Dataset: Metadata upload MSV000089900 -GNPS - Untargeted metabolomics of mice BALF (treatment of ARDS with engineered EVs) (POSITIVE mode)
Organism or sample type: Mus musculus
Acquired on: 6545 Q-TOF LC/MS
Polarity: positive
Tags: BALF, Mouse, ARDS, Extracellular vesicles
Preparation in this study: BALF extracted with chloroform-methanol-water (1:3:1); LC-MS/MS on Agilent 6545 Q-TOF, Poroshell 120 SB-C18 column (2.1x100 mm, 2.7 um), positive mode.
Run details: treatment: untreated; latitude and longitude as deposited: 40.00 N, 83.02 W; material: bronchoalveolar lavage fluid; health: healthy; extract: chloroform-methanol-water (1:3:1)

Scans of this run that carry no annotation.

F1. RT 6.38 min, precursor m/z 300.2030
m_z: [84.9581, 88.9787, 89.0611, 124.0127, 133.0848, 177.1116, 177.8496, 191.8338, 196.0249, 199.8582, 204.8896, 212.9257, 226.8956, 236.9324, 250.9129, 265.1056, 283.1768, 300.2070]
intensity: [11, 10, 100, 8, 80, 16, 14, 19, 5, 14, 18, 8, 7, 5, 6, 14, 11, 23]

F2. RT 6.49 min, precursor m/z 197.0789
m_z: [68.9634, 84.9573, 97.0461, 98.9845, 102.0883, 111.0897, 127.0852, 136.9341, 146.9608, 147.0396, 150.9519, 152.9173, 157.9318, 158.8975, 160.8971, 164.9647, 167.8657, 178.9341]
intensity: [14, 100, 15, 46, 29, 48, 41, 29, 40, 18, 42, 17, 41, 10, 23, 63, 35, 37]

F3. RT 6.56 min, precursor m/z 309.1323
m_z: [85.0649, 206.9070, 207.0957, 209.0818, 217.8870, 223.8745, 224.9382, 226.9115, 240.9279, 241.0085, 242.9424, 244.8706, 244.9130, 252.9652, 259.9104, 262.8933, 276.9099, 309.1315]
intensity: [12, 12, 11, 15, 20, 11, 13, 12, 22, 11, 10, 15, 12, 13, 14, 12, 16, 100]

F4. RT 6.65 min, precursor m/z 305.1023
m_z: [109.0640, 161.0952, 183.0884, 185.1116, 187.0804, 194.9984, 226.9038, 250.9039, 254.9026, 254.9301, 259.0826, 261.0003, 268.9126, 273.1283, 274.1368, 277.0980, 286.9155, 287.1112]
intensity: [21, 22, 33, 23, 26, 19, 35, 23, 43, 35, 21, 26, 41, 36, 28, 40, 71, 100]

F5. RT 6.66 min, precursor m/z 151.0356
m_z: [68.9820, 73.0034, 74.9311, 86.9562, 86.9658, 88.9979, 90.9049, 98.9756, 100.9539, 103.0156, 107.9272, 116.9299, 118.9221, 119.0080, 121.0118, 133.0235, 141.9137, 148.9554]
intensity: [24, 5, 8, 12, 18, 23, 5, 8, 11, 100, 7, 12, 11, 16, 28, 23, 8, 11]

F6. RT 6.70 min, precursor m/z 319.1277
m_z: [56.9641, 145.0182, 189.0434, 215.0530, 223.1008, 225.9064, 233.0707, 233.8961, 240.9212, 254.8422, 254.8928, 267.8383, 268.9169, 269.8549, 283.0995, 287.1096, 301.1276, 301.8053]
intensity: [6, 11, 21, 8, 7, 6, 9, 11, 5, 6, 7, 5, 15, 10, 5, 100, 9, 7]

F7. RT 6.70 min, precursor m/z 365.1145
m_z: [101.0596, 155.0476, 171.0393, 189.0412, 204.0360, 223.8842, 230.9036, 233.0706, 268.9623, 271.8425, 275.1129, 301.1252, 308.8884, 319.1020, 333.1548, 345.3111, 347.1344, 347.1677]
intensity: [6, 6, 9, 14, 11, 16, 9, 100, 7, 9, 9, 26, 8, 8, 82, 15, 47, 47]

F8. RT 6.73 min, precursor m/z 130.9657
m_z: [84.9602, 86.9506, 86.9730, 130.9650]
intensity: [100, 5, 6, 71]

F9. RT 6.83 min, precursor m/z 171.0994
m_z: [69.0689, 74.9313, 83.0013, 89.9583, 90.9920, 92.8984, 101.0040, 120.9528, 121.0039, 122.9680, 134.9418, 135.0233, 138.9385, 138.9663, 139.0175, 152.9791, 153.0292, 171.1004]
intensity: [19, 60, 13, 31, 18, 16, 20, 23, 100, 79, 18, 20, 17, 44, 12, 65, 20, 14]

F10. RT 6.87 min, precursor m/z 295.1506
m_z: [56.9655, 58.0627, 84.9573, 88.0206, 120.0802, 162.0403, 170.0462, 194.8747, 204.9784, 205.0487, 207.0976, 220.9188, 230.9604, 230.9784, 240.8876, 244.9717, 280.9363, 295.1501]
intensity: [9, 11, 13, 9, 10, 100, 18, 10, 14, 17, 25, 13, 12, 11, 20, 9, 16, 11]

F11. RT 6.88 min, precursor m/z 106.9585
m_z: [56.9657, 58.9682, 59.0074, 60.9744, 62.9837, 65.0360, 74.9306, 75.0021, 77.0006, 77.0182, 79.0530, 88.9529, 89.0189]
intensity: [10, 16, 57, 10, 3, 4, 86, 100, 6, 10, 12, 11, 17]

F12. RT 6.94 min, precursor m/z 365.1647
m_z: [83.0096, 110.0687, 113.0562, 125.0556, 155.0679, 171.0605, 189.0415, 201.0716, 224.8943, 233.0668, 245.0968, 259.0836, 273.0919, 289.1191, 301.1227, 321.1215, 333.1528, 347.1665]
intensity: [35, 34, 25, 16, 38, 28, 22, 22, 18, 22, 16, 18, 25, 16, 48, 47, 100, 93]

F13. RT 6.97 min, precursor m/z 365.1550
m_z: [100.9925, 110.0352, 127.0320, 171.0625, 189.0422, 215.0606, 229.0667, 233.0689, 245.1044, 259.0885, 275.0615, 277.0956, 292.9178, 301.1228, 321.1216, 333.1491, 347.1700, 365.1580]
intensity: [3, 3, 4, 4, 8, 3, 4, 26, 9, 7, 3, 21, 3, 4, 29, 6, 15, 100]

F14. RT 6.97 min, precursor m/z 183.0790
m_z: [56.9640, 76.9267, 84.9597, 86.9630, 91.0516, 95.0230, 100.9921, 108.9585, 117.0385, 118.9186, 132.9786, 136.9312, 138.9133, 139.0516, 145.0165, 161.0659, 161.1341, 183.0803]
intensity: [36, 3, 16, 12, 5, 11, 18, 4, 44, 14, 12, 39, 3, 50, 52, 100, 4, 80]

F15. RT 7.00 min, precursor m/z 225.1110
m_z: [84.9599, 100.0091, 113.9979, 132.9020, 135.0107, 147.0135, 149.0205, 160.9391, 174.9343, 176.9655, 180.0370, 184.8321, 189.9040, 192.9376, 202.0500, 207.0326, 213.2414, 225.1097]
intensity: [40, 30, 77, 17, 56, 38, 13, 59, 73, 25, 65, 23, 48, 30, 35, 30, 12, 100]

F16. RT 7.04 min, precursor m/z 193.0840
m_z: [56.9415, 82.9473, 84.9601, 87.0454, 124.9600, 128.9648, 147.9475, 148.9715, 156.9005, 159.9021, 160.9839, 161.0208, 162.9828, 164.9247, 172.9807, 174.8787, 183.8932, 193.0851]
intensity: [24, 14, 100, 14, 8, 19, 22, 13, 16, 36, 20, 34, 14, 13, 11, 9, 16, 91]

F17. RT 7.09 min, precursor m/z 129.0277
m_z: [56.9423, 56.9639, 58.0631, 68.9823, 74.9305, 76.9978, 81.0682, 83.0068, 84.9601, 85.0138, 85.0272, 89.0171, 94.9900, 97.0034, 100.9328, 100.9428, 116.9284, 117.9299]
intensity: [13, 4, 8, 25, 18, 22, 8, 5, 17, 18, 12, 4, 8, 100, 6, 4, 4, 6]

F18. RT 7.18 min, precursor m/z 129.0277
m_z: [56.9434, 68.9807, 69.0685, 71.0481, 76.9275, 83.0864, 84.9579, 85.0146, 96.9357, 97.0039, 97.0970, 98.9490, 100.9330, 109.0237, 110.9485, 119.9649, 129.0306]
intensity: [6, 1, 3, 4, 1, 2, 7, 8, 2, 24, 1, 3, 13, 3, 3, 5, 100]

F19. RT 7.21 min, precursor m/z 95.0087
m_z: [58.9627, 62.9467, 64.9963, 75.0022, 92.9931, 95.0093]
intensity: [3, 2, 2, 4, 11, 100]

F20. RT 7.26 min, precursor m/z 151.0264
m_z: [60.9859, 68.9811, 73.0052, 79.0539, 84.0149, 84.9608, 86.9545, 88.9984, 90.9755, 100.9543, 103.0135, 116.9315, 118.9285, 119.0092, 120.9795, 123.0273, 132.9011, 133.0245]
intensity: [17, 13, 27, 18, 13, 15, 35, 14, 12, 11, 100, 22, 11, 28, 11, 23, 10, 24]

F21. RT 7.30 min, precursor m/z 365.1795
m_z: [111.0436, 112.0463, 139.0727, 144.0881, 171.0615, 183.0985, 184.1074, 199.0925, 200.0986, 214.1155, 230.1103, 243.1207, 259.1184, 274.1801, 327.9229, 346.8297, 347.1667, 365.1813]
intensity: [33, 47, 41, 33, 35, 47, 38, 40, 26, 31, 52, 39, 37, 32, 28, 34, 68, 100]

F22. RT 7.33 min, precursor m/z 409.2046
m_z: [82.0020, 104.0555, 145.0168, 200.1017, 225.0728, 234.0749, 277.0950, 303.8426, 319.1285, 335.3123, 345.1541, 358.8986, 373.1776, 377.1795, 377.8716, 391.1605, 391.1968, 409.2032]
intensity: [3, 5, 3, 4, 3, 3, 12, 3, 5, 5, 14, 7, 4, 27, 4, 6, 13, 100]

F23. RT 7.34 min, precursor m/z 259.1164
m_z: [99.0278, 101.0068, 129.0363, 152.9617, 162.9287, 173.0738, 175.8596, 177.0864, 182.9530, 194.8612, 194.9080, 194.9350, 196.8569, 202.8987, 208.9493, 226.9767, 240.9197, 259.1165]
intensity: [18, 14, 11, 12, 10, 27, 26, 8, 35, 59, 11, 25, 29, 28, 19, 10, 8, 100]

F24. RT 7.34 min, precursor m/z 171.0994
m_z: [58.9598, 74.9281, 82.9778, 90.9893, 92.9461, 95.0329, 104.9578, 116.9310, 121.0119, 122.9711, 122.9924, 138.9637, 138.9863, 147.9180, 148.1044, 152.9813, 153.0902, 171.0995]
intensity: [9, 7, 20, 6, 13, 11, 21, 14, 26, 100, 13, 48, 33, 6, 14, 32, 14, 33]

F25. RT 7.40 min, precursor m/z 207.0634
m_z: [73.0277, 73.0717, 81.9472, 84.9589, 88.9744, 100.9901, 111.0104, 111.0286, 140.9806, 142.9790, 143.1249, 145.0245, 147.0028, 150.9644, 163.0706, 174.9809, 196.8580, 196.8714]
intensity: [58, 4, 16, 100, 22, 38, 34, 10, 7, 11, 30, 8, 48, 31, 27, 65, 38, 12]

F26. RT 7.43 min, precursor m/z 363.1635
m_z: [113.0196, 158.9657, 202.8702, 207.8340, 226.9432, 252.8728, 256.9984, 257.0553, 277.0949, 285.8617, 294.9086, 298.9223, 308.8756, 331.1363, 331.9178, 333.8970, 345.1746, 363.1634]
intensity: [8, 8, 4, 5, 10, 8, 5, 7, 7, 4, 4, 6, 4, 97, 5, 4, 5, 100]

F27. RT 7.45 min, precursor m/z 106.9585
m_z: [74.9303, 75.0015, 77.0171, 84.9592, 88.9513, 97.9589, 106.9578]
intensity: [100, 31, 27, 10, 3, 30, 82]

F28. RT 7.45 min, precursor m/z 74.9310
m_z: [65.9782, 73.1193, 74.9310]
intensity: [8, 1, 100]

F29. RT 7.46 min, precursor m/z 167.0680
m_z: [84.9613, 98.9885, 106.9572, 109.0084, 116.9823, 120.9524, 121.0062, 121.0854, 134.8859, 134.9586, 136.9310, 137.0366, 148.9490, 148.9613, 149.0224, 149.0946, 158.9050, 167.0678]
intensity: [3, 3, 3, 7, 10, 3, 5, 4, 8, 51, 6, 5, 4, 9, 19, 6, 3, 100]

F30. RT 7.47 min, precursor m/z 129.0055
m_z: [55.0009, 55.9344, 56.9413, 56.9661, 59.0488, 68.9816, 74.9295, 76.9974, 79.0119, 81.9628, 83.0086, 84.9589, 85.0264, 92.9997, 97.0033, 100.9306, 109.0215, 115.0145]
intensity: [4, 4, 12, 7, 6, 27, 6, 10, 4, 7, 23, 22, 10, 11, 100, 7, 8, 10]

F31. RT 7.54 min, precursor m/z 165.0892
m_z: [56.9404, 56.9633, 58.9690, 84.9602, 86.9519, 88.9692, 100.9305, 101.0063, 102.9708, 103.0136, 117.0298, 119.0053, 122.9475, 128.9584, 132.9041, 133.0274, 134.9449, 146.9608]
intensity: [34, 30, 21, 26, 15, 100, 60, 23, 47, 49, 29, 23, 22, 33, 34, 39, 34, 21]

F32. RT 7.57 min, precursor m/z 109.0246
m_z: [76.9286, 77.0153, 78.0410, 79.0130, 84.9583, 90.9783, 91.0282, 92.9865, 109.0248]
intensity: [21, 1, 5, 6, 8, 21, 1, 6, 100]

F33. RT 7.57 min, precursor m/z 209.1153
m_z: [56.9370, 84.9602, 88.9781, 97.0122, 116.9298, 145.0239, 146.9379, 147.0235, 158.9598, 159.9209, 164.9443, 164.9709, 172.9546, 176.9344, 178.9608, 190.9519, 191.1068, 209.1120]
intensity: [29, 65, 26, 44, 19, 14, 43, 19, 16, 35, 46, 100, 13, 26, 29, 34, 39, 71]

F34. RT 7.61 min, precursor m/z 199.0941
m_z: [81.0312, 84.9593, 95.0848, 120.9521, 124.9352, 132.0254, 132.9538, 137.0361, 148.9574, 150.9656, 152.9060, 153.8942, 161.1623, 166.9379, 166.9591, 180.9327, 181.0067, 181.0722]
intensity: [34, 100, 29, 73, 24, 61, 14, 37, 35, 21, 11, 20, 22, 19, 64, 17, 17, 51]

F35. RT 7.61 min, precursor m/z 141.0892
m_z: [56.9658, 57.0342, 60.9571, 76.9279, 76.9948, 79.0136, 80.9906, 82.9428, 82.9980, 95.0059, 95.0334, 96.9372, 109.0230, 122.9479]
intensity: [15, 20, 14, 100, 6, 59, 11, 7, 10, 12, 11, 13, 34, 15]

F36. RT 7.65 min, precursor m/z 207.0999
m_z: [58.0642, 60.9546, 69.0328, 84.9597, 86.0508, 95.0876, 103.0335, 109.0239, 132.8830, 136.9303, 154.9771, 156.9724, 160.8693, 174.9626, 187.8930, 188.9953, 189.0156, 189.9447]
intensity: [38, 35, 77, 89, 14, 18, 43, 71, 36, 35, 31, 47, 45, 45, 90, 100, 23, 54]

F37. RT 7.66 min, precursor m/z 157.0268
m_z: [55.0516, 60.9508, 84.9590, 88.9562, 92.9036, 92.9499, 92.9757, 106.9582, 111.8504, 126.9654, 134.9418, 136.9294, 138.9303]
intensity: [29, 36, 100, 7, 91, 39, 38, 10, 9, 37, 64, 12, 24]

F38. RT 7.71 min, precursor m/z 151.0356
m_z: [68.9830, 72.9381, 74.9322, 84.9564, 86.9649, 89.0006, 99.9717, 102.9462, 103.0143, 104.9410, 105.0023, 114.9846, 115.0307, 118.9667, 119.0094, 119.9178, 121.0095, 133.0213]
intensity: [15, 10, 10, 13, 22, 70, 17, 12, 100, 9, 11, 30, 11, 18, 68, 11, 20, 20]

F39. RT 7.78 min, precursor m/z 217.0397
m_z: [50.9064, 84.9588, 131.9795, 132.0136, 166.9955, 168.9386, 169.0092, 171.0807, 175.8949, 185.0041, 189.9265, 189.9427, 198.9293, 199.0221, 199.0380, 208.9350, 217.0396]
intensity: [2, 6, 5, 1, 4, 14, 1, 4, 9, 8, 7, 1, 2, 4, 1, 1, 100]

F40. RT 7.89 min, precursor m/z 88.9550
m_z: [60.9883, 70.9788, 72.9362, 79.9837, 84.9601, 85.9632, 86.9544, 88.9529]
intensity: [12, 2, 5, 9, 5, 10, 10, 100]

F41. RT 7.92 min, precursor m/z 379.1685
m_z: [58.0645, 114.1272, 191.0737, 204.8857, 213.0689, 237.1309, 243.0857, 277.1516, 281.0684, 301.1501, 309.8167, 315.1358, 317.8700, 332.9673, 333.1191, 361.1472, 362.1525, 362.6817]
intensity: [6, 5, 5, 5, 4, 9, 13, 4, 3, 3, 4, 8, 10, 7, 7, 100, 4, 4]

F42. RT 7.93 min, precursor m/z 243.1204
m_z: [68.0212, 74.9311, 81.0276, 84.9579, 149.0236, 152.9797, 162.9335, 166.8564, 166.9290, 172.9862, 178.9007, 178.9286, 184.9171, 192.9361, 195.0005, 196.8860, 200.0958, 211.0040]
intensity: [17, 15, 9, 38, 33, 44, 26, 19, 20, 20, 39, 47, 12, 100, 26, 61, 32, 43]

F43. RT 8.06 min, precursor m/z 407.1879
m_z: [102.0918, 232.1900, 375.1640, 407.1905]
intensity: [4, 100, 45, 67]

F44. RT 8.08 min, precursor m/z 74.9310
m_z: [57.0325, 65.5062, 65.9771, 74.9309]
intensity: [7, 1, 7, 100]

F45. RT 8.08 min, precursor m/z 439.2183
m_z: [87.0986, 186.0870, 199.0927, 215.0848, 271.1461, 287.1478, 303.1377, 357.8819, 375.2014, 382.8661, 421.2056, 439.2149]
intensity: [4, 5, 8, 4, 3, 9, 4, 5, 3, 5, 100, 26]

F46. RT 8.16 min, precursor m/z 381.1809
m_z: [84.9598, 169.0554, 187.0644, 191.1028, 209.0366, 209.0789, 222.9970, 233.0703, 234.0702, 245.0909, 263.1232, 298.8876, 308.7479, 312.8777, 330.9622, 335.1504, 335.1697, 381.1854]
intensity: [5, 14, 36, 8, 5, 3, 12, 100, 7, 4, 7, 3, 7, 3, 5, 5, 5, 21]

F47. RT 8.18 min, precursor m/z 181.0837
m_z: [72.9860, 73.0449, 84.9596, 88.9516, 93.0086, 104.9912, 107.0820, 113.0960, 116.9431, 116.9770, 123.9687, 133.9375, 134.9456, 145.0042, 148.9671, 150.9630, 151.9230, 162.9346]
intensity: [11, 4, 100, 4, 3, 5, 3, 4, 5, 10, 7, 6, 9, 5, 9, 9, 6, 5]

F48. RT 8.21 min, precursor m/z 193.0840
m_z: [69.9804, 78.9827, 84.9604, 102.9957, 111.0067, 114.9584, 114.9833, 128.9651, 131.0133, 142.9496, 161.0197, 162.9800, 165.9129, 174.9700, 175.0433, 184.9425]
intensity: [18, 19, 100, 31, 6, 32, 17, 19, 7, 29, 46, 8, 18, 14, 22, 40]

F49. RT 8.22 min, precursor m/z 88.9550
m_z: [57.0701, 60.9495, 60.9716, 71.9267, 72.9358, 79.9519, 84.9584, 86.9535, 88.9534]
intensity: [23, 9, 2, 5, 5, 3, 9, 3, 100]

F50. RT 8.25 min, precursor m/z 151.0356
m_z: [56.9393, 56.9655, 67.0554, 70.9964, 72.9360, 75.0036, 84.9588, 86.9548, 86.9641, 88.9992, 90.9058, 90.9812, 103.0150, 105.0023, 119.0109, 121.0118, 133.0267, 136.9709]
intensity: [5, 9, 18, 8, 4, 5, 17, 10, 9, 28, 10, 9, 100, 12, 7, 9, 37, 4]

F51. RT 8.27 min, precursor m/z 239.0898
m_z: [84.9913, 89.0575, 119.0830, 153.0184, 160.9422, 174.0888, 176.9447, 176.9802, 188.9222, 188.9509, 193.0675, 200.9290, 202.9479, 222.8876, 239.0887]
intensity: [5, 19, 25, 8, 1, 7, 16, 1, 10, 2, 19, 16, 23, 10, 100]

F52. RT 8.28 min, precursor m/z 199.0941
m_z: [84.9588, 96.0623, 120.9524, 120.9901, 124.9405, 135.0192, 135.1166, 137.0282, 138.9753, 148.9622, 149.9670, 150.9605, 152.9051, 166.9586, 167.9562, 168.9789, 170.8714, 199.0963]
intensity: [78, 15, 100, 8, 42, 45, 9, 18, 24, 16, 12, 17, 22, 42, 16, 11, 20, 30]

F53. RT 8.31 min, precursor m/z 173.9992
m_z: [56.9627, 81.9499, 84.9571, 86.0949, 97.9416, 116.9298, 126.9486, 127.9536, 128.0040, 130.0364, 147.9057, 160.9212, 173.9980]
intensity: [14, 16, 48, 100, 14, 38, 58, 34, 30, 7, 75, 17, 25]

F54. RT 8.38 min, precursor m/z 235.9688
m_z: [65.8924, 189.9604, 217.9437, 218.0214, 219.8791, 219.9028, 219.9704, 224.7690, 226.9338, 235.9653]
intensity: [7, 23, 13, 18, 49, 100, 4, 13, 12, 62]

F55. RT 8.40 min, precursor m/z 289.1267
m_z: [195.0329, 217.1047, 224.0589, 238.9542, 244.8616, 251.7672, 252.9065, 261.0933, 261.9868, 284.0256, 289.1265]
intensity: [2, 21, 2, 8, 1, 1, 2, 10, 1, 1, 100]

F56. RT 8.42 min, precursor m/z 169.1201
m_z: [83.9765, 84.9593, 90.9479, 106.9433, 115.0512, 118.9198, 119.0074, 121.0082, 121.0284, 133.0233, 136.9310, 151.0246, 169.1187]
intensity: [11, 17, 18, 15, 23, 15, 20, 15, 4, 12, 100, 8, 13]

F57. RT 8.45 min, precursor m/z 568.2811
m_z: [299.0782, 381.1828, 506.2540, 507.1327, 518.6977, 518.7791, 520.3063, 521.8246, 522.1660, 536.8313, 539.5743, 539.6208, 540.6704, 550.1346, 550.2724, 550.7212, 559.8402, 568.2798]
intensity: [1, 4, 1, 1, 11, 2, 3, 1, 1, 2, 7, 2, 2, 2, 2, 2, 5, 100]

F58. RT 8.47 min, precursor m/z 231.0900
m_z: [69.0673, 84.9598, 96.9961, 102.9709, 134.9423, 142.9978, 156.8878, 166.9426, 180.9727, 194.9314, 195.0717, 212.9428, 213.0779]
intensity: [3, 100, 4, 6, 4, 3, 3, 6, 4, 3, 15, 4, 13]

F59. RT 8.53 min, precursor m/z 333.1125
m_z: [82.9440, 124.0819, 152.9987, 180.9974, 183.0331, 187.0261, 191.0300, 199.0279, 213.0535, 218.8858, 218.9551, 226.9031, 242.8367, 268.9233, 282.8880, 287.9336, 300.8656, 333.1135]
intensity: [7, 5, 4, 4, 15, 3, 3, 5, 8, 5, 12, 7, 11, 7, 4, 3, 7, 100]

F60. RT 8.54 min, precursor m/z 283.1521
m_z: [139.0368, 139.0714, 195.1303, 196.8730, 203.9586, 218.0268, 218.8949, 219.0854, 220.9229, 229.9081, 232.9678, 233.0132, 233.9110, 247.1237, 251.0837, 266.0764, 277.0892, 283.1516]
intensity: [10, 15, 9, 9, 12, 9, 9, 9, 10, 19, 8, 12, 14, 19, 7, 7, 7, 100]

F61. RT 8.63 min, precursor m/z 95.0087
m_z: [64.9963, 72.9952, 75.0001, 76.9973, 92.9949, 95.0092]
intensity: [1, 11, 6, 13, 4, 100]

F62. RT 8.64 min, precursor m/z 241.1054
m_z: [97.0586, 109.1002, 130.9495, 130.9934, 153.0211, 172.9545, 190.9400, 191.9626, 204.9205, 208.9536, 209.1402, 218.9720, 223.0937, 241.1043]
intensity: [10, 17, 15, 1, 8, 22, 21, 12, 13, 9, 11, 10, 2, 100]

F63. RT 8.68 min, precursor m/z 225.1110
m_z: [58.9601, 84.9571, 109.1011, 109.1260, 131.0689, 148.9256, 152.9994, 160.9359, 172.9536, 174.9623, 192.9364, 192.9864, 197.8774, 206.9713, 225.1085]
intensity: [6, 5, 34, 3, 2, 4, 10, 26, 4, 6, 38, 2, 14, 5, 100]

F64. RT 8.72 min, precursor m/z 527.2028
m_z: [196.1332, 233.0672, 409.1747, 453.2010]
intensity: [4, 4, 4, 100]

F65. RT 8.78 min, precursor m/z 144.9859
m_z: [84.9599, 98.9768, 98.9880, 144.9836]
intensity: [100, 3, 7, 60]

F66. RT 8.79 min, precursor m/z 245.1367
m_z: [56.9665, 59.0476, 86.0973, 141.0527, 148.0619, 155.0298, 163.0014, 180.9297, 194.9324, 198.9153, 199.0837, 208.9185, 211.1505, 226.9063, 226.9266, 236.8627, 243.1691, 245.1374]
intensity: [3, 11, 5, 11, 3, 6, 10, 4, 5, 8, 3, 7, 9, 11, 4, 7, 5, 100]

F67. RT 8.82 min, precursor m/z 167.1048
m_z: [83.0494, 84.9610, 86.9392, 88.9525, 90.9691, 91.0019, 98.9835, 103.0085, 106.9723, 107.0831, 111.9803, 112.9906, 120.9538, 135.0938, 136.0793, 137.0257, 137.0395, 167.1060]
intensity: [46, 50, 39, 35, 39, 30, 42, 23, 56, 32, 25, 28, 100, 19, 18, 23, 15, 45]

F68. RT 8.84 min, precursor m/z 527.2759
m_z: [382.7191, 453.2034, 463.2489, 509.2585]
intensity: [6, 8, 5, 100]

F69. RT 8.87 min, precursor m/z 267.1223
m_z: [58.9580, 84.9587, 91.0522, 118.9230, 121.0064, 126.9685, 136.9305, 143.0307, 161.0430, 162.0754, 178.9874, 193.0843, 194.8780, 216.9420, 220.8821, 222.1117, 230.9541, 267.1202]
intensity: [25, 40, 31, 24, 38, 25, 37, 30, 41, 26, 26, 76, 97, 100, 66, 77, 24, 82]

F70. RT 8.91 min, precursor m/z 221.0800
m_z: [68.9821, 84.9617, 87.0422, 88.9743, 99.0399, 140.9770, 141.0635, 145.0126, 152.9008, 159.9237, 160.0817, 161.8932, 176.8693, 177.1519, 184.9977, 203.0531, 211.0489, 221.0810]
intensity: [20, 100, 22, 9, 11, 13, 19, 33, 12, 37, 23, 39, 7, 5, 16, 7, 11, 21]

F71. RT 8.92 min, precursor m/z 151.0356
m_z: [56.9649, 73.0038, 74.9306, 80.9613, 84.9617, 86.9580, 88.9529, 88.9991, 93.0026, 100.9525, 103.0154, 107.9297, 118.9630, 119.0090, 120.9522, 125.9717, 132.9744, 133.0278]
intensity: [29, 19, 52, 9, 34, 41, 14, 39, 15, 25, 100, 16, 28, 84, 35, 9, 14, 35]

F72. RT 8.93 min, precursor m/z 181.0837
m_z: [55.0177, 58.9597, 70.9790, 75.0026, 84.9599, 104.9928, 105.9211, 116.9304, 116.9418, 129.9517, 134.9436, 134.9702, 162.9361, 163.0159]
intensity: [6, 9, 6, 4, 100, 6, 3, 10, 6, 5, 11, 7, 6, 4]

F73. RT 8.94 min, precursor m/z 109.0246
m_z: [76.9263, 76.9689, 79.0159, 85.0581, 88.9778, 90.9756, 90.9949, 97.9422, 107.0102, 109.0230]
intensity: [17, 8, 40, 1, 2, 9, 1, 5, 7, 100]

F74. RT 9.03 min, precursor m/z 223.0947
m_z: [80.9467, 84.9561, 86.9505, 94.0367, 98.9753, 100.9714, 128.9457, 130.8900, 133.0966, 140.9818, 146.9310, 156.9346, 165.8865, 182.9330, 190.9134, 190.9698, 204.9609, 207.0295]
intensity: [36, 15, 44, 14, 13, 100, 69, 27, 42, 47, 32, 46, 74, 16, 44, 75, 63, 44]
